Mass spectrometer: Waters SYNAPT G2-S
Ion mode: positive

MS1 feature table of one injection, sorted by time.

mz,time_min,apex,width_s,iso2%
141.958,13.26,2.3e2,2,-
131.929,13.26,2.2e2,2,-
97.968,13.27,2.5e2,1,-
137.986,13.27,4.8e2,2,-
74.931,13.27,2.2e2,1,-
396.538,13.28,4.6e2,3,-
279.092,13.28,4.4e2,4,-
821.026,13.28,2.6e2,4,-
412.014,13.28,2.4e2,3,-
410.021,13.30,2.4e2,2,-
279.089,13.30,3.2e2,2,-
279.090,13.33,3.1e2,5,-
98.960,13.33,2.6e2,6,-
410.017,13.36,2.6e2,5,-
541.252,13.38,2.3e2,4,-
480.275,13.38,2.1e2,9,-
518.327,13.40,4.4e2,7,-
558.211,13.40,4.0e2,2,-
520.235,13.40,3.9e2,3,-
252.118,13.40,2.9e2,4,-
1020.077,13.40,2.9e2,1,-
1072.533,13.40,2.7e2,6,-
159.117,13.40,2.4e2,5,-
536.199,13.40,3.8e2,5,-
502.298,13.40,2.9e2,3,-
177.126,13.40,2.7e2,4,-
790.896,13.40,2.3e2,3,-
483.754,13.40,2.1e2,3,-
1000.088,13.40,3.9e2,4,-
341.090,13.40,3.7e2,3,-
538.745,13.40,2.9e2,3,-
1022.063,13.40,2.6e2,2,-
571.178,13.40,2.3e2,5,-
1019.059,13.41,3.6e2,1,-
288.124,13.41,3.6e2,4,-
785.413,13.41,3.0e2,3,-
1003.600,13.41,2.6e2,4,-
1050.660,13.41,2.6e2,1,-
771.917,13.41,2.5e2,3,-
1044.558,13.41,2.2e2,4,-
118.064,13.41,2.2e2,6,-
589.142,13.41,2.2e2,5,-
483.248,13.41,4.0e2,1,-
502.168,13.41,3.0e2,1,-
786.409,13.41,2.8e2,1,-
557.216,13.41,2.6e2,3,-
771.930,13.41,2.5e2,3,-
541.245,13.41,2.4e2,2,-
551.212,13.41,2.4e2,3,-
257.187,13.41,2.4e2,7,-
1031.058,13.41,2.2e2,2,-
175.147,13.41,4.2e2,2,-
462.263,13.41,3.9e2,7,-
1003.584,13.41,3.2e2,1,-
788.394,13.41,3.2e2,2,-
368.183,13.41,2.9e2,1,-
468.276,13.41,2.5e2,5,-
779.905,13.41,2.4e2,3,-
1001.096,13.41,2.3e2,2,-
1019.583,13.41,2.2e2,6,-
1105.499,13.41,2.1e2,3,-
560.234,13.42,5.0e2,8,-
505.275,13.42,4.1e2,2,-
1059.519,13.42,3.9e2,2,-
1027.041,13.42,3.3e2,2,-
520.197,13.42,3.2e2,7,-
356.188,13.42,3.1e2,2,-
145.100,13.42,3.0e2,3,-
545.261,13.42,3.0e2,3,-
119.085,13.42,2.9e2,2,-
1026.043,13.42,2.8e2,5,-
981.579,13.42,2.4e2,3,-
1024.562,13.42,2.3e2,3,-
519.192,13.42,2.2e2,3,-
394.001,13.42,2.1e2,3,-
798.882,13.42,2.1e2,4,-
508.244,13.42,2.1e2,6,-
268.103,13.42,4.9e2,6,-
382.200,13.42,4.7e2,9,-
1038.532,13.42,3.4e2,4,-
314.138,13.42,3.3e2,3,-
199.148,13.42,2.9e2,1,-
1041.556,13.42,2.4e2,1,-
1054.507,13.42,2.3e2,7,-
463.268,13.42,2.2e2,4,-
354.170,13.43,4.9e2,4,-
518.334,13.43,4.5e2,2,-
1018.569,13.43,2.9e2,6,-
1010.577,13.43,2.6e2,6,-
342.170,13.43,2.4e2,4,-
437.971,13.43,2.2e2,5,-
229.157,13.43,3.5e2,2,-
185.130,13.43,2.8e2,6,-
133.100,13.43,2.6e2,2,-
769.417,13.43,5.2e2,2,-
468.285,13.43,3.6e2,3,-
1018.560,13.43,3.6e2,3,-
252.117,13.43,2.9e2,1,-
787.897,13.43,2.6e2,1,-
1074.536,13.43,2.5e2,4,-
